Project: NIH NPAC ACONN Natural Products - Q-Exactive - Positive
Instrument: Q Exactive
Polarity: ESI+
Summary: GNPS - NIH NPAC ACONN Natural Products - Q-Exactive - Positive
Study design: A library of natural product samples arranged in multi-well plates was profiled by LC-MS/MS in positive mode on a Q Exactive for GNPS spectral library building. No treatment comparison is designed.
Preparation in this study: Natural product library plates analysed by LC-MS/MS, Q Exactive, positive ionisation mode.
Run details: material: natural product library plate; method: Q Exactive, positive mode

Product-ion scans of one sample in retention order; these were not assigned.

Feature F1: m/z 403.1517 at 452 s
268.0354=41
287.0890=42
325.1354=31
343.1880=104
344.7668=32
357.1460=125
385.1433=38
403.1517=1000

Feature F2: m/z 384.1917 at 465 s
92.0037=51
104.9639=51
148.9915=69
228.0738=117
307.2249=58
322.1573=308
323.1276=79
338.1511=650
353.1745=410
369.1699=600
384.1930=1000

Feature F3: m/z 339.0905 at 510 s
84.9598=516
102.9705=76
191.0378=703
195.0334=68
209.0487=295
219.0329=1000
237.0436=291
293.0850=53
311.0969=61

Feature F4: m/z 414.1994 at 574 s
79.0542=41
81.0700=1000
103.9545=45
105.0335=628
235.0757=43
253.0487=68
253.0855=298
281.0810=473
288.1294=73
316.1253=223
334.1379=150

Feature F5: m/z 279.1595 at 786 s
57.0705=215
80.9481=345
113.1157=48
148.9673=55
149.0235=1000
166.8457=50
213.0366=53
265.3335=52

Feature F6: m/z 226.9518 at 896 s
90.9767=492
91.0543=1000

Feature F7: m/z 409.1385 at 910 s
313.0449=720
328.0698=174
329.0762=927
360.0567=92
409.1403=1000

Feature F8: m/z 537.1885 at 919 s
64.9693=50
170.1521=56
326.1151=102
330.1098=341
337.1425=257
353.1389=87
357.1320=113
368.1603=389
369.1698=409
374.3582=65
399.1808=1000
418.9672=65

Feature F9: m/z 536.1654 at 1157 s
73.0471=50
91.0574=218
149.0447=188
167.0553=423
223.0643=80
239.0968=55
281.0519=132
299.0618=1000
344.9751=113
359.0291=74
415.0363=102
417.1703=54
424.0475=56
445.4649=55

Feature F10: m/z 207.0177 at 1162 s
115.9640=1000
116.9717=61
133.9745=424
156.9906=58
165.9909=65
184.0014=112

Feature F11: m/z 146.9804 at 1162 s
64.9276=115
97.0076=50
105.9537=53
122.0192=44
123.9644=566
124.0148=1000
142.0254=143
